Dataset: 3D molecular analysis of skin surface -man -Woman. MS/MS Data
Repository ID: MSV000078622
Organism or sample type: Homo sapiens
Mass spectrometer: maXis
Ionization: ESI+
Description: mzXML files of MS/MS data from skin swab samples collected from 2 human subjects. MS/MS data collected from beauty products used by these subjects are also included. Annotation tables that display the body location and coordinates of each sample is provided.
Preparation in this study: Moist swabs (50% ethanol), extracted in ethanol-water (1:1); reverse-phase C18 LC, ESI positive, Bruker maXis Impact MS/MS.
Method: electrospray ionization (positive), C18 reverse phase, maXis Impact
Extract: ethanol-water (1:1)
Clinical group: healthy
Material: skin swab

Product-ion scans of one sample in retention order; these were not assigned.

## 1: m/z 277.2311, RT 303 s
mz = [180.1463,229.1026,275.0005,159.9801,247.1456,133.1442,245.0293,170.9566,241.8873,233.2026,182.1629,262.1212,153.1339,144.9363,155.1051,167.0661,275.2778,95.0524,171.0477,121.0629,242.1628,259.2010,123.0899]
y = [1000,918,918,901,885,852,820,803,803,754,737,688,672,655,655,639,606,557,442,410,410,344,279]

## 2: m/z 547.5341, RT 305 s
mz = [545.3227,545.3409,267.1480,289.1624,544.2942,499.6534,511.2575,545.9760,471.7444,379.2756,499.9781,535.8782,306.1815,490.2819,496.7577,283.1810,526.5273,187.0752,321.1684,509.3445,511.3250,542.6521,422.0932,341.1650,216.1076,369.1181,528.3278,517.2679,415.2331,265.2132,275.1226,311.1807,487.0182,545.2665,410.2649,132.0947]
y = [1000,960,720,720,690,660,600,600,570,530,530,530,520,510,510,500,500,490,490,480,480,480,470,460,450,440,430,420,410,400,400,400,400,400,390,380]

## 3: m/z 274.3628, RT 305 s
mz = [256.2625,226.2495,221.1503,257.2663,211.9872,153.1289,230.0018,166.1645,151.1483,236.9765,213.1459,238.2586,141.1241,158.9574,216.9801,254.2431,153.0895,101.0053,121.1045,272.1992,118.9963,212.2409,130.9970,155.0308,121.0673,192.2074,248.0003,150.0495,255.2438,109.0984,227.1260,184.1988,257.1133]
y = [1000,520,507,471,234,225,220,216,211,203,198,198,189,189,185,185,181,172,167,167,163,163,159,159,154,145,137,132,132,123,119,106,84]

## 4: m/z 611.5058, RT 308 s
mz = [330.2951,280.2589,420.0031,106.0626,276.1634,227.0632,299.2785,521.0767,124.0810,431.7964,312.2911,573.3329,404.2580,582.2626,608.2775,292.2125,130.0673,299.1615,479.3426,333.2402,395.2353,161.1072,265.1777,266.1442,267.0799,595.3810,607.6396,609.3582,595.3373,600.2899,191.0672,197.1186,235.1302,325.7170,395.1483,498.8535]
y = [1000,984,873,857,841,778,778,778,762,730,714,714,698,698,698,682,667,667,667,651,651,635,635,635,619,619,619,619,603,603,587,571,571,571,571,571]

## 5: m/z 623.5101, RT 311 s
mz = [621.4095,621.3536,119.0874,227.1618,281.1087,494.6753,265.1774,287.1964,620.3782,145.0560,319.1140,451.2279,133.0247,549.7622,284.2735,406.1280,521.2578,563.3517,492.5135,509.3065,382.9969,426.2649,337.0975,422.2607,287.1593,435.1930,448.0044,453.9540,529.2839,605.3358,611.4019,621.3054,167.0762,239.1654,300.2842,415.2369]
y = [1000,540,431,372,372,358,351,351,351,343,343,343,336,336,329,329,329,321,314,314,307,307,299,299,292,292,292,292,292,292,292,292,285,285,285,277]

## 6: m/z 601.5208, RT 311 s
mz = [583.3116,413.2186,584.3247,299.0201,251.8157,414.2141,146.0883,175.1335,582.8046,209.1183,227.1247,589.8534,480.2747,289.1859,166.0901,599.3707,249.0730,359.0267,417.0757,456.2717,481.0861,512.2476,117.0873,182.1198,293.2061,105.0669,338.0956,525.7969,530.3007,271.0980,367.1136,243.1235,457.2455,503.6910,585.3917,135.0797]
y = [1000,676,396,368,352,352,330,324,319,308,302,280,275,269,258,258,253,253,247,247,247,247,236,236,236,231,231,231,231,225,225,220,220,220,220,214]

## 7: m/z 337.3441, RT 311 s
mz = [335.2157,284.1829,288.1312,181.0821,186.0397,275.0004,215.9437,293.1959,306.1675,295.2130,257.2536,272.8795,309.1795,335.1677,277.0500,304.1411,252.1347,299.1405,178.1700,135.0381,295.1891,239.1408,321.2753,211.0217,262.7367,262.9819,165.0889,285.1532]
y = [1000,733,707,640,600,586,573,573,573,560,547,547,547,506,480,467,453,453,440,413,413,400,400,387,200,200,147,120]

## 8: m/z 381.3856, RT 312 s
mz = [334.1667,107.1452,379.2423,359.6981,373.6888,379.2104,315.1490,321.1612,354.7115,361.2528,320.2454,347.1559,347.2041,266.1536,379.0739,327.0359,371.2082,265.0932,341.2751,289.0371,191.1523,303.1286,361.1941,362.2840,288.1177,342.1174,110.0711,295.1515,363.2087,174.8970,225.1092,216.1221,237.0775,266.2153,290.9753,312.2239]
y = [1000,952,952,873,857,857,777,762,762,762,730,730,730,698,698,682,667,651,651,635,619,619,619,619,603,603,587,556,556,524,524,508,508,476,476,476]

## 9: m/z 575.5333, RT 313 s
mz = [227.1247,387.2397,557.3328,415.2312,245.1372,539.3222,388.2426,540.3257,369.2339,537.3536,233.0657,361.2069,132.0260,277.1394,367.2242,574.0041,558.3392,255.1293,241.1450,307.0943,308.2577,229.1515,301.1364,397.2175,74.9879,97.1021,185.0423,455.2946,456.2631,552.4620,244.1453,386.8225,400.1870,465.1551,559.3267,237.1877]
y = [1000,929,740,589,479,405,299,213,195,189,175,169,166,166,163,163,160,157,154,151,151,148,148,148,142,142,142,142,142,142,139,139,139,139,136,133]

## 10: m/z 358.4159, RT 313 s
mz = [306.1431,264.0930,150.9648,244.1018,259.0054,277.2189,175.1049,274.9970,163.1134,323.1790,287.1660,222.0536,252.0462,159.1154,271.1401,356.2683,147.9751,193.1215,340.2953,341.2861,342.3346,350.2026,247.2361,261.1876,192.1963,135.0011,301.2296,177.0843,294.2872]
y = [1000,843,814,814,785,743,714,700,657,657,628,614,614,600,586,586,571,571,571,571,557,528,457,457,400,271,200,186,171]

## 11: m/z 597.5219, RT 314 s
mz = [595.3516,309.2581,564.2161,302.7961,465.9579,550.2661,202.9209,313.2231,289.2231,276.2259,439.9545,541.2065,573.3797,185.0477,409.2174,181.1249,199.1096,509.3109,207.0918,267.0990,201.0544,349.1905,211.1315,350.9514,455.2139,501.2645,366.2410,286.2848,393.2159,508.8350,413.1635,457.2072,485.2981,348.2578,559.3161,105.0649]
y = [1000,603,537,529,487,479,463,454,438,421,405,405,405,388,388,380,380,380,372,372,363,363,355,355,355,355,347,339,330,330,322,322,322,314,306,297]

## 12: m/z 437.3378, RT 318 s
mz = [435.2747,100.9632,314.7285,308.2947,125.0913,299.7773,435.2342,393.2275,234.1391,349.0899,435.4002,290.0052,102.8756,380.2445,354.2017,245.1348,361.6553,385.9696,430.0854,385.3014,301.1604,327.2191,381.0287,309.1583,335.1747,429.6770,212.1533,373.9694,389.2760,394.1553,395.1593,417.3071,401.2821,417.2583,367.0600]
y = [1000,462,424,409,394,371,371,364,348,341,341,333,326,326,318,311,311,311,311,303,295,295,295,280,280,280,273,273,265,265,265,258,250,250,242]

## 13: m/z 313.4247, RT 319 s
mz = [268.2626,269.2648,125.0945,149.0929,95.9740,210.2159,295.2299,280.2592,263.1366,279.1469,184.1230,188.2253,251.1181,251.2001,269.8277,81.8927,241.1109,294.1061,297.2950,196.9785,285.0973,245.0134,270.2659,296.2907,311.2365,234.2792,253.0136,207.1375,273.2245,277.2206,167.8898,161.0993,250.0441,126.8825,172.1187,244.0488]
y = [1000,289,126,126,120,120,120,114,110,110,106,106,104,100,100,96,96,92,92,88,85,83,83,81,81,79,79,77,77,77,75,73,73,69,69,69]

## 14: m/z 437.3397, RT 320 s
mz = [435.2693,111.0900,386.6815,400.1352,402.7225,354.1682,203.1391,417.2666,435.2072,265.1093,342.1946,319.1900,402.1277,368.8464,351.2049,211.0679,355.1312,375.2559,428.7455,157.1187,173.9693,267.0827,422.2728,379.0505,341.1905,434.3796,109.0983,300.9395,323.1825,376.9654,419.2850,163.1083,191.1054,403.3137,203.0909,277.1493]
y = [1000,755,677,677,677,655,644,644,589,555,555,544,522,511,500,489,478,478,478,467,444,444,444,422,411,411,400,389,389,389,389,378,378,367,356,356]

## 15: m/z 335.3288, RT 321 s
mz = [333.2093,185.0963,253.9895,135.8973,277.0598,99.0035,203.0966,171.9125,297.1648,157.0614,259.2072,274.2913,147.1194,267.1965,158.0404,303.7801,297.2677,260.1755,299.2058,284.1996,319.2170,311.0225,149.8106,219.1396]
y = [1000,735,723,651,614,602,591,579,542,518,482,446,434,410,386,374,349,337,301,229,169,145,133,96]

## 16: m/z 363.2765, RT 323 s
mz = [344.3143,345.3748,351.1601,126.9699,193.9519,304.1479,169.1039,302.2250,295.2265,346.3221,124.0852,323.1745,147.1122,361.3036,182.1305,273.9454,289.1554,361.2657,118.0452,361.1901,222.0150,212.1128,279.2600,156.9866,305.1724,161.9136,319.1743,326.2949,345.3119,216.0635,296.1401]
y = [1000,534,475,441,432,432,424,415,381,364,356,347,331,331,314,314,314,314,288,288,280,271,271,263,246,237,220,212,203,195,144]

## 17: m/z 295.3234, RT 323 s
mz = [161.1347,277.2135,160.1303,293.2424,111.0796,216.9155,219.2221,194.1237,141.0909,125.0958,123.0788,195.1814,180.1140,160.0555,153.0869,152.1111,211.0968,151.1482,182.0956,246.9076,165.1246,94.9146,163.1439,195.1342,280.2318,280.2585,88.9589,158.9673,171.1021,139.1078,233.2236,266.2152,239.2545,131.0993,293.1653,205.1976]
y = [1000,847,802,793,640,532,522,496,459,432,423,406,396,387,378,369,369,360,360,360,351,342,342,342,333,333,324,324,324,315,315,315,297,288,288,279]

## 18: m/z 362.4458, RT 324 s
mz = [344.3154,326.3011,345.3225,327.3022,279.2702,118.0885,299.0339,321.1505,102.0559,183.1470,218.1805,346.3247,265.2422,253.2608,244.2666,297.2713,299.1440,230.0983,250.1513,167.0634,177.0191,117.0679,155.8941,171.0985,223.0600,328.0514,210.1440,216.1017,321.1755,239.2393,267.2613,296.2893,330.6948,197.0793,290.0800]
y = [1000,313,257,255,195,127,127,125,123,123,123,120,118,115,113,113,108,106,106,101,99,96,96,96,96,94,91,91,91,89,89,84,84,82,82]

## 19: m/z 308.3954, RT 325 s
mz = [291.1997,165.1198,167.1330,266.1734,240.1359,106.0646,122.9973,179.1063,293.1792,306.2444,131.0904,245.1789,153.1266,218.1943,225.1841,116.1055,133.8247,292.2056,197.0850,278.2794,225.2199,151.1117,161.0920,211.2012,89.9414,247.2020,119.0854,147.1148,294.1100,289.2099,248.1226,175.1052]
y = [1000,712,712,685,657,630,589,589,575,575,548,548,534,534,534,520,520,520,507,507,480,452,438,438,425,411,356,315,315,247,219,178]

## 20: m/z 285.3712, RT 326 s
mz = [270.2829,78.9062,242.1134,196.7639,247.2473,133.0731,148.0261,269.2006,86.0997,243.0959,107.0835,185.1156,283.2582,167.1407,267.1855,273.2711,265.2522,283.1544,269.2682,247.0988,283.1310,200.2401,283.3185,257.1581,269.1651,123.1120]
y = [1000,800,747,707,600,573,560,534,520,507,493,480,480,467,467,467,453,453,427,414,400,387,387,267,240,80]

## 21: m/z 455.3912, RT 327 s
mz = [285.9475,377.1092,279.1975,243.0898,331.1623,420.2889,453.2729,275.8958,297.0386,376.3058,247.1709,78.1006,397.2675,437.2343,111.0819,450.1980,277.1201,323.2226,183.0962,267.0736,355.2145,453.3088,121.0631,267.1874,207.0406,251.1220,415.2499,141.1243,143.9106,227.0993,282.2747,263.1824,299.2546,311.2548,437.3675,412.9176]
y = [1000,1000,943,925,925,905,905,887,887,887,868,830,830,830,811,811,792,792,774,774,736,717,698,679,660,660,660,641,641,641,641,622,622,604,604,585]

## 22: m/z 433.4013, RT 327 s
mz = [237.1459,431.2421,135.0791,238.1441,245.0825,416.2723,107.0490,277.1168,107.0877,375.2052,246.0710,103.0737,349.1689,139.1081,415.2742,203.9543,373.1858,137.0785,227.1263,292.2093,343.0977,396.2647,221.0470,265.1455,361.0019,367.3050,306.1541,396.2014,366.2913,133.1007,321.2438,397.2437,412.1295,223.0960,333.2041,346.1378]
y = [1000,476,312,281,255,247,242,242,238,216,212,208,203,199,195,182,182,177,177,177,177,173,169,169,169,165,160,160,156,151,151,147,147,134,134,130]

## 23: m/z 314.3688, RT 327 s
mz = [296.2564,213.0300,257.1838,281.2440,268.2647,294.2101,165.0483,212.2132,310.7776,241.1269,269.2707,279.1443,185.0426,277.2559,312.2213,251.2954,111.0966,250.2493,277.0074,287.0755,295.2306,271.2586,208.1387,225.2201,249.2462,157.0807,312.2807,245.2286,311.9257,147.1173,285.7521,97.0964,279.2258,177.1227]
y = [1000,392,386,386,360,360,347,347,333,320,314,307,301,301,301,294,288,288,288,288,288,281,275,268,268,262,262,255,255,248,248,242,235,229]

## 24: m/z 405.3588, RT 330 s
mz = [337.1136,239.7534,249.1420,259.1431,245.1536,350.1653,383.1331,323.1217,374.2046,261.3130,149.9884,343.1302,327.2409,333.1816,337.0851,384.9814,107.0834,402.9901,209.0751,403.1723,327.6550,359.2377,110.0773,357.0875,402.9502,325.6913,340.1622,403.3257,215.7741,156.0754,347.1336,403.2218,403.7774,195.1453,322.2817,327.6802]
y = [1000,650,650,650,612,575,575,550,550,525,512,488,475,463,463,463,438,425,412,412,400,400,387,375,362,350,350,312,275,262,225,200,187,162,113,100]

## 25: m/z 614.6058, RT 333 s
mz = [300.2851,282.2785,265.2522,301.2939,337.1038,282.3146,427.2190,153.0872,284.2839,387.2496,504.0488,252.2637,280.9288,117.0767,195.9553,214.1174,409.2179,179.9434,413.1882,479.2597,417.2590,611.3632,313.1848,324.1208,278.1775,501.2740,407.3001,115.0509,212.2290,263.1435,334.1961,606.3600,217.1004,219.1723,311.1209,386.2557]
y = [1000,442,245,224,194,185,161,158,155,151,148,146,146,142,142,142,142,136,136,136,133,133,127,127,124,124,121,118,118,118,118,118,115,115,115,115]

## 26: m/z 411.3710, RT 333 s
mz = [372.1868,317.1624,109.0652,344.1893,189.1029,393.3497,360.7105,191.1689,223.0602,209.1646,170.1537,253.1438,277.1463,325.1390,409.2098,237.9946,348.1617,147.0714,147.1100,242.9501,354.7381,370.1282,406.3851,347.1377,241.8812,369.2254,364.2147,330.1743,253.1913,250.8412,406.9268]
y = [1000,983,966,931,880,880,862,793,758,724,655,655,655,638,638,621,604,586,586,586,586,586,552,500,466,431,397,379,345,155,155]

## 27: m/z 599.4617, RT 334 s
mz = [311.1287,514.3267,218.1544,392.6842,272.8471,98.1068,97.1003,346.2451,125.0916,155.1102,235.0967,262.1343,338.1218,134.1173,213.1142,373.1935,457.2336,197.8373,368.1749,402.2363,433.2532,300.2950,253.1409,267.1353,289.1357,339.1075,245.1385,293.1794,333.1859,227.1263,335.2229,411.2857,337.0993,597.4222,455.1765,559.2869]
y = [1000,734,660,617,575,564,500,500,489,489,489,489,489,479,468,457,457,447,447,447,447,436,426,426,426,426,415,415,415,404,404,404,383,372,362,362]

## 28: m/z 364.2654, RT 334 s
mz = [362.3234,305.1082,323.1154,228.1259,362.6862,341.1283,357.6938,136.9301,287.1631,307.0216,250.0730,137.9301,168.1250,195.1207,343.2562,168.0682,136.9175,307.1855,344.3189,173.1151,241.1176,136.9207,321.1474,177.1306,325.1177,347.1973,89.9433,354.2063,290.8468,343.1272,347.9689,179.0665,301.7173]
y = [1000,960,773,720,680,640,640,626,586,586,560,547,533,533,533,520,507,507,480,453,453,440,427,413,413,360,347,347,307,280,240,227,187]

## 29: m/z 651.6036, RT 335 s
mz = [337.0977,649.3574,335.2182,461.2674,649.4339,593.2808,203.0715,357.1860,400.4027,177.0909,338.1011,142.9383,203.0290,408.6709,411.2615,210.1645,352.2094,509.3042,176.1152,227.1322,459.0479,311.1248,323.1188,369.3480,601.3876,154.9071,211.0568,384.2524,136.9237,303.1672,507.8087,339.2460,467.2654,511.6002,275.9123,590.3716]
y = [1000,328,302,250,250,224,220,220,216,211,207,198,198,198,190,185,185,181,177,177,177,168,168,164,164,159,159,159,151,151,151,147,147,147,142,142]

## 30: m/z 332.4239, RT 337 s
mz = [314.3024,300.9477,316.3062,136.0788,278.2863,288.1356,296.2933,315.3063,287.1603,171.0976,249.0645,274.9849,271.0789,265.1589,292.8428,313.1575,249.0236,258.0179,302.9358,330.2728,307.8979,269.1038,180.8660,267.2660,317.3015,293.2038,239.9639,313.2666]
y = [1000,276,226,216,216,216,216,216,206,191,186,186,176,171,171,171,151,151,146,146,136,126,116,106,90,80,75,65]

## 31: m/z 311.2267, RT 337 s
mz = [142.9385,259.2050,277.0974,240.9297,143.9371,142.1025,95.0818,135.0525,269.1038,189.9746,293.2068,295.1921,268.2623,122.0703,296.2920,179.1041,309.1978,264.2266,266.2877,311.2238,309.1247,151.1072,185.8016,277.2233,217.1010,291.1971,309.1667]
y = [1000,496,496,479,470,462,453,453,419,402,376,359,351,342,333,308,299,291,282,274,265,256,239,239,231,205,68]

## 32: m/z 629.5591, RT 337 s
mz = [255.1366,618.2621,311.1255,343.1304,496.1785,265.0877,151.1170,339.2503,573.0978,498.1884,585.5432,611.3204,121.0961,253.9398,93.0707,210.0668,329.7956,217.1655,321.1730,229.0741,627.3298,266.1708,441.2343,193.1554,265.1492,366.2577,390.9401,398.2285,152.9399,387.2350,608.3427,310.1611,477.7811,593.2432,618.3017,626.3879]
y = [1000,1000,898,898,898,881,796,796,796,780,780,780,746,746,729,729,729,712,712,695,695,678,678,627,627,627,627,627,610,610,610,593,593,593,593,593]

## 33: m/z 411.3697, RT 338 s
mz = [249.1239,235.9336,201.0917,378.6721,291.2035,374.2093,395.3506,202.9441,177.1255,278.1182,338.1623,409.1783,258.2797,409.2708,165.0484,231.0809,313.1430,408.1967,313.1712,324.2288,381.2242,388.2180,409.2246,149.1274,222.9713,264.0323,374.7175,135.0778,160.1239,396.1303,346.2491,351.9969,389.2049,233.1848,355.3647]
y = [1000,810,794,794,762,746,714,698,667,667,667,651,635,619,603,603,603,603,587,587,571,571,571,556,556,556,556,524,524,524,508,508,508,460,397]

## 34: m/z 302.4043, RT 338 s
mz = [284.2935,282.2787,266.2839,285.2974,286.2994,283.2871,255.2910,240.2752,213.0243,139.0308,135.0015,123.1166,300.1746,189.9661,251.1348,110.1006,102.0501,198.0558,254.2816,152.1484,211.2102,284.0931,204.7595,146.0478,284.0160,97.1024,243.0311,287.8685,244.9830,298.1441]
y = [1000,366,208,184,147,131,112,101,94,82,80,77,74,70,69,67,62,62,61,58,58,58,54,53,53,51,46,46,43,40]

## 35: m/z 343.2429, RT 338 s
mz = [245.1138,91.0564,263.8803,301.1694,115.0511,255.2285,241.1425,192.9534,325.2436,177.1626,281.1327,300.1682,305.2463,332.1772,323.2407,240.2319,241.2383,341.2606,325.1144,327.2670,327.3066,326.3066,211.2015,135.1171]
y = [1000,949,898,814,763,746,712,695,695,678,678,678,644,644,627,610,593,593,576,576,576,559,475,237]

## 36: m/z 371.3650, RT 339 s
mz = [268.2583,264.1227,369.2617,328.0160,171.1013,369.0919,297.1724,369.1569,249.0954,255.2326,352.6690,194.2351,269.2796,169.1560,311.1361,107.0816,251.1977,172.0956,177.1122,330.1673,243.2016,310.1536,248.7595,263.2406,109.0985,353.2783,227.1263,283.0810,125.0938,356.3705,292.2025,285.2075,369.3442,227.9577,289.1662]
y = [1000,694,622,541,490,490,469,469,459,459,459,449,449,429,418,408,398,388,377,377,367,367,337,326,306,306,296,286,265,235,214,204,194,122,122]

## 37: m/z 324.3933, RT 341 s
mz = [285.2754,267.2658,214.1207,276.1275,286.2841,163.1114,226.8597,120.0146,123.1167,243.2359,217.1976,251.1317,322.3149,297.2824,237.1823,265.2495,307.1929,289.1394,308.3029,193.1359,213.0273,310.3151,171.1027,302.0012,309.2994,322.1613,322.2542,241.2323,281.1662,285.3220,287.2781,288.0814,189.0103,80.9521]
y = [1000,688,518,491,482,420,411,402,393,393,384,375,375,366,357,357,348,339,312,303,286,286,277,277,277,277,268,232,223,223,188,107,98,54]

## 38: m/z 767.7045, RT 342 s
mz = [514.2009,763.4742,385.2130,765.5065,608.2540,757.9006,455.3300,485.2246,639.3319,763.6963,177.0594,221.1331,348.2886,373.2170,181.1174,187.0920,393.9514,411.2015,652.5663,533.2618,731.4365,751.4450,765.4158,305.1665,363.1567,395.2399,137.1299,297.1761,553.2592,526.3871,760.8396,563.3297,713.4136,764.4701,228.0060,243.0808]
y = [1000,911,836,776,761,761,731,731,731,731,672,672,672,672,612,612,612,612,612,597,597,597,582,567,567,567,552,552,552,537,537,522,522,522,507,507]

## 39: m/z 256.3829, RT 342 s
mz = [123.1121,137.1321,212.7716,219.2078,123.0569,143.0502,121.1156,239.2065,183.0962,161.0997,88.0642,187.2116,221.1914,123.1342,240.2675,174.1429,199.1665,125.1361,246.8300,193.1965,201.1875,209.0813,209.1906,254.1788,166.0570,121.0959,137.0971,149.1297,126.8626,160.0281]
y = [1000,921,876,775,640,640,618,607,595,550,539,539,539,517,517,505,505,494,483,472,472,472,472,449,438,427,427,427,416,416]

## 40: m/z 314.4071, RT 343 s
mz = [296.2926,127.0846,305.1800,213.2565,240.2718,312.1787,298.2994,149.0555,125.0938,263.2394,146.1848,203.1765,281.2493,144.9364,158.1133,278.2845,295.2159,244.2266,279.2174,270.8393,297.3240,298.1988,92.0426,132.0903,140.1026,297.2995,267.2849,296.1476,260.1440,188.1111,266.2766,271.1701,299.1617,143.0978,175.1474,305.9383]
y = [1000,154,130,128,113,113,111,102,100,100,95,95,95,93,91,91,89,87,87,85,85,85,82,82,82,82,78,76,74,72,72,72,67,59,59,59]
